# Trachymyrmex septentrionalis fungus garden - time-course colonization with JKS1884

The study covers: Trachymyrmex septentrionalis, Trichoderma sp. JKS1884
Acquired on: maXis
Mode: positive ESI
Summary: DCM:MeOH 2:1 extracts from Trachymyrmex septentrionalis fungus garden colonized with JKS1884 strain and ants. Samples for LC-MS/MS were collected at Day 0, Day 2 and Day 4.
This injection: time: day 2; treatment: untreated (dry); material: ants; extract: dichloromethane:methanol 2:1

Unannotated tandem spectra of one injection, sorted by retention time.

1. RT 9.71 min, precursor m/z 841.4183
1. Masse 675.3520 Int. 14.33
2. Masse 620.2881 Int. 19.14
3. Masse 619.2936 Int. 67.14
4. Masse 565.2328 Int. 14.03
5. Masse 564.2416 Int. 37.16
6. Masse 563.2264 Int. 100.00
7. Masse 415.1756 Int. 20.89
8. Masse 205.1188 Int. 16.17
9. Masse 163.1151 Int. 44.92
10. Masse 107.0526 Int. 36.74

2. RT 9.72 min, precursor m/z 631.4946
1. Masse 587.4399 Int. 19.13
2. Masse 586.4357 Int. 42.16
3. Masse 531.3806 Int. 26.49
4. Masse 530.3722 Int. 70.65
5. Masse 476.3211 Int. 4.06
6. Masse 475.3172 Int. 23.80
7. Masse 474.3121 Int. 100.00
8. Masse 418.2498 Int. 28.47
9. Masse 362.1901 Int. 8.34

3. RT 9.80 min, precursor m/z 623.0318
1. Masse 623.0329 Int. 100.00
2. Masse 558.0145 Int. 31.07
3. Masse 540.0074 Int. 88.06
4. Masse 477.9884 Int. 42.73
5. Masse 475.9941 Int. 15.50
6. Masse 455.9887 Int. 22.93
7. Masse 415.9712 Int. 14.84
8. Masse 413.9754 Int. 17.88
9. Masse 393.9697 Int. 25.30
10. Masse 331.9545 Int. 11.60

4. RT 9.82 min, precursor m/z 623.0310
1. Masse 623.0306 Int. 100.00
2. Masse 558.0179 Int. 31.55
3. Masse 540.0044 Int. 97.91
4. Masse 477.9873 Int. 37.16
5. Masse 475.9950 Int. 21.80
6. Masse 455.9846 Int. 19.21
7. Masse 415.9740 Int. 15.06
8. Masse 413.9742 Int. 13.85
9. Masse 393.9701 Int. 28.01
10. Masse 331.9518 Int. 13.40

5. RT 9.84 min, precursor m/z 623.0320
1. Masse 623.0329 Int. 93.87
2. Masse 558.0186 Int. 28.27
3. Masse 540.0081 Int. 100.00
4. Masse 477.9872 Int. 42.70
5. Masse 475.9906 Int. 18.25
6. Masse 455.9848 Int. 19.56
7. Masse 415.9744 Int. 17.84
8. Masse 413.9760 Int. 11.97
9. Masse 393.9702 Int. 30.16
10. Masse 351.9611 Int. 14.08

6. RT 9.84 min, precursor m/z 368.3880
1. Masse 368.3874 Int. 100.00
2. Masse 366.4227 Int. 2.14
3. Masse 352.3896 Int. 3.62
4. Masse 322.3466 Int. 1.85
5. Masse 202.9725 Int. 1.47
6. Masse 199.0266 Int. 1.55
7. Masse 189.0038 Int. 1.77
8. Masse 170.1995 Int. 1.96
9. Masse 165.0912 Int. 2.52
10. Masse 138.0447 Int. 1.53

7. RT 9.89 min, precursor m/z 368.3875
1. Masse 368.3864 Int. 100.00
2. Masse 366.7608 Int. 2.40
3. Masse 366.3761 Int. 2.37
4. Masse 350.3743 Int. 7.79
5. Masse 349.1869 Int. 2.33
6. Masse 326.3394 Int. 2.55
7. Masse 197.0853 Int. 2.98
8. Masse 176.0579 Int. 2.80
9. Masse 174.9964 Int. 2.55
10. Masse 153.0575 Int. 3.97

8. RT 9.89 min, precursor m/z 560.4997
1. Masse 560.5009 Int. 100.00
2. Masse 472.9770 Int. 3.31
3. Masse 383.2279 Int. 4.02
4. Masse 281.2768 Int. 4.37
5. Masse 253.1438 Int. 3.49
6. Masse 222.9771 Int. 5.08
7. Masse 207.1965 Int. 4.90
8. Masse 151.0654 Int. 3.31
9. Masse 138.9889 Int. 3.78
10. Masse 95.0890 Int. 3.72

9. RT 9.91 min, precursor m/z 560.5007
1. Masse 560.4972 Int. 100.00
2. Masse 491.4876 Int. 5.00
3. Masse 488.4479 Int. 5.32
4. Masse 284.3297 Int. 5.16
5. Masse 266.1705 Int. 5.00
6. Masse 232.0531 Int. 5.81
7. Masse 217.0781 Int. 5.08
8. Masse 206.1862 Int. 11.96
9. Masse 165.1180 Int. 5.16
10. Masse 133.1048 Int. 5.81

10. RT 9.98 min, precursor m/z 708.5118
1. Masse 663.4582 Int. 19.47
2. Masse 608.3878 Int. 12.37
3. Masse 607.3915 Int. 49.39
4. Masse 552.3264 Int. 33.52
5. Masse 551.3273 Int. 88.33
6. Masse 496.2668 Int. 39.75
7. Masse 495.2683 Int. 100.00
8. Masse 440.2067 Int. 10.22
9. Masse 439.2080 Int. 37.67
10. Masse 162.9083 Int. 8.38

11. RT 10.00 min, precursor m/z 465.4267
1. Masse 465.4292 Int. 100.00
2. Masse 436.4999 Int. 4.16
3. Masse 360.2224 Int. 5.06
4. Masse 293.1717 Int. 4.08
5. Masse 235.1383 Int. 4.39
6. Masse 222.0489 Int. 4.91
7. Masse 212.2422 Int. 5.97
8. Masse 136.0661 Int. 5.44
9. Masse 109.0678 Int. 6.50
10. Masse 97.1031 Int. 4.39

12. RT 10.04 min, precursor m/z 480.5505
1. Masse 480.5488 Int. 100.00
2. Masse 328.3582 Int. 17.24
3. Masse 284.3314 Int. 3.81
4. Masse 256.2989 Int. 4.93
5. Masse 254.1362 Int. 3.37
6. Masse 233.0425 Int. 4.05
7. Masse 228.2712 Int. 6.88
8. Masse 219.2072 Int. 3.42
9. Masse 181.0837 Int. 3.32
10. Masse 121.0594 Int. 3.66

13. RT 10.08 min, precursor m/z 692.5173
1. Masse 689.5739 Int. 7.42
2. Masse 648.4640 Int. 13.16
3. Masse 647.4627 Int. 28.59
4. Masse 593.4000 Int. 10.85
5. Masse 592.3987 Int. 23.73
6. Masse 591.3971 Int. 77.73
7. Masse 537.3386 Int. 10.19
8. Masse 536.3356 Int. 45.73
9. Masse 535.3325 Int. 100.00
10. Masse 479.2654 Int. 10.98

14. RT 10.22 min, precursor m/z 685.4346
1. Masse 685.4351 Int. 100.00

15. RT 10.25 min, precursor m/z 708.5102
1. Masse 664.4561 Int. 23.36
2. Masse 663.4522 Int. 49.54
3. Masse 609.3962 Int. 7.99
4. Masse 608.3923 Int. 35.08
5. Masse 607.3896 Int. 85.16
6. Masse 552.3301 Int. 34.94
7. Masse 551.3267 Int. 100.00
8. Masse 496.2676 Int. 25.76
9. Masse 495.2637 Int. 89.40
10. Masse 439.2012 Int. 15.89

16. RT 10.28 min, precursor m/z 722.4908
1. Masse 685.4338 Int. 100.00
2. Masse 664.4568 Int. 5.78
3. Masse 663.4517 Int. 12.59
4. Masse 608.3951 Int. 12.20
5. Masse 607.3884 Int. 26.68
6. Masse 552.3296 Int. 12.40
7. Masse 551.3268 Int. 35.79
8. Masse 496.2679 Int. 12.22
9. Masse 495.2640 Int. 36.38
10. Masse 439.2020 Int. 7.32

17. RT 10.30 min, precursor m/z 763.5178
1. Masse 621.4818 Int. 12.08
2. Masse 607.3971 Int. 4.58
3. Masse 164.0065 Int. 12.83
4. Masse 103.1371 Int. 9.41
5. Masse 102.1305 Int. 33.45
6. Masse 102.0744 Int. 7.85
7. Masse 101.0746 Int. 100.00
8. Masse 98.0737 Int. 10.88

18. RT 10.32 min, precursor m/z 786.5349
1. Masse 784.4999 Int. 5.13
2. Masse 663.4592 Int. 5.20
3. Masse 608.4015 Int. 6.63
4. Masse 607.3918 Int. 8.67
5. Masse 551.3260 Int. 10.94
6. Masse 495.2686 Int. 9.97
7. Masse 184.0748 Int. 8.56
8. Masse 125.0865 Int. 11.37
9. Masse 124.0894 Int. 100.00

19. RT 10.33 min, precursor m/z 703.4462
1. Masse 701.4128 Int. 26.95
2. Masse 663.4617 Int. 29.35
3. Masse 607.3905 Int. 46.34
4. Masse 607.3204 Int. 9.23
5. Masse 551.3255 Int. 63.33
6. Masse 496.2737 Int. 14.76
7. Masse 495.2652 Int. 100.00
8. Masse 439.2164 Int. 13.53
9. Masse 439.1930 Int. 12.20
10. Masse 304.1562 Int. 6.84

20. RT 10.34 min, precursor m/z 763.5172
1. Masse 627.4873 Int. 6.65
2. Masse 621.4860 Int. 8.87
3. Masse 599.4956 Int. 9.20
4. Masse 346.2122 Int. 6.16
5. Masse 272.9898 Int. 7.40
6. Masse 184.0741 Int. 8.71
7. Masse 164.0086 Int. 20.46
8. Masse 102.1298 Int. 23.67
9. Masse 102.0762 Int. 16.03
10. Masse 101.0730 Int. 100.00

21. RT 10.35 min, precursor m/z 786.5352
1. Masse 784.4934 Int. 7.18
2. Masse 663.4483 Int. 6.29
3. Masse 608.3935 Int. 7.53
4. Masse 551.3294 Int. 12.73
5. Masse 495.2666 Int. 17.61
6. Masse 184.0724 Int. 15.62
7. Masse 125.0866 Int. 13.16
8. Masse 124.0895 Int. 100.00

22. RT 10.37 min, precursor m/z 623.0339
1. Masse 623.0290 Int. 97.92
2. Masse 620.7056 Int. 28.97
3. Masse 558.0145 Int. 25.45
4. Masse 541.0055 Int. 15.35
5. Masse 540.0087 Int. 100.00
6. Masse 477.9901 Int. 41.73
7. Masse 475.9955 Int. 21.17
8. Masse 455.9774 Int. 17.90
9. Masse 393.9666 Int. 25.00
10. Masse 300.2894 Int. 14.28

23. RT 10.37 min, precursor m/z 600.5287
1. Masse 600.5330 Int. 100.00
2. Masse 538.6003 Int. 5.55
3. Masse 340.9804 Int. 4.94
4. Masse 287.2005 Int. 5.46
5. Masse 283.2819 Int. 5.38
6. Masse 211.0771 Int. 4.94
7. Masse 177.9578 Int. 5.03
8. Masse 176.1460 Int. 6.24
9. Masse 175.0255 Int. 5.20
10. Masse 149.0939 Int. 4.86

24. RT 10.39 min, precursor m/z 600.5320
1. Masse 600.5287 Int. 100.00
2. Masse 515.9603 Int. 5.77
3. Masse 306.2417 Int. 6.05
4. Masse 301.0927 Int. 6.33
5. Masse 293.0014 Int. 5.40
6. Masse 239.1197 Int. 7.35
7. Masse 204.9940 Int. 6.89
8. Masse 201.0307 Int. 5.22
9. Masse 196.1215 Int. 5.40
10. Masse 159.1203 Int. 5.59

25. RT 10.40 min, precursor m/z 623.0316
1. Masse 623.0326 Int. 85.28
2. Masse 620.7049 Int. 21.40
3. Masse 558.0197 Int. 26.68
4. Masse 540.0038 Int. 100.00
5. Masse 477.9893 Int. 34.04
6. Masse 475.9894 Int. 15.17
7. Masse 455.9893 Int. 19.43
8. Masse 415.9758 Int. 18.87
9. Masse 393.9738 Int. 28.06
10. Masse 300.2915 Int. 14.67

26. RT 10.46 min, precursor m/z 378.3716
1. Masse 378.3726 Int. 100.00
2. Masse 343.2248 Int. 4.11
3. Masse 330.3128 Int. 4.68
4. Masse 319.2327 Int. 3.83
5. Masse 299.0920 Int. 5.03
6. Masse 164.1470 Int. 5.03
7. Masse 140.9752 Int. 4.04
8. Masse 115.9650 Int. 3.83

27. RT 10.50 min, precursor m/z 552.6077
1. Masse 552.6024 Int. 100.00
2. Masse 550.6212 Int. 59.52
3. Masse 534.5930 Int. 7.46
4. Masse 357.3956 Int. 15.73
5. Masse 356.3874 Int. 64.55
6. Masse 300.3268 Int. 10.93
7. Masse 297.3339 Int. 11.15
8. Masse 296.3281 Int. 58.54
9. Masse 282.3167 Int. 6.88
10. Masse 267.2619 Int. 12.43

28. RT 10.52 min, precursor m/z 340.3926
1. Masse 340.3921 Int. 100.00
2. Masse 310.3493 Int. 1.72
3. Masse 296.3138 Int. 1.45
4. Masse 282.3144 Int. 3.20
5. Masse 272.2960 Int. 4.85
6. Masse 256.2992 Int. 2.25
7. Masse 255.2852 Int. 3.13
8. Masse 254.2834 Int. 10.24
9. Masse 240.2768 Int. 1.54
10. Masse 198.2155 Int. 2.11

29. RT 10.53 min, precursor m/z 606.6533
1. Masse 606.6531 Int. 100.00
2. Masse 604.6693 Int. 6.21
3. Masse 604.5999 Int. 7.68
4. Masse 590.6250 Int. 7.68
5. Masse 495.2859 Int. 7.07
6. Masse 436.9659 Int. 5.44
7. Masse 323.3275 Int. 8.54
8. Masse 282.3203 Int. 5.67
9. Masse 268.2688 Int. 5.28
10. Masse 242.2549 Int. 6.37

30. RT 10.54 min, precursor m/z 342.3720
1. Masse 340.3920 Int. 100.00
2. Masse 310.3477 Int. 4.58
3. Masse 272.2937 Int. 9.61
4. Masse 255.2896 Int. 5.05
5. Masse 254.2856 Int. 18.32
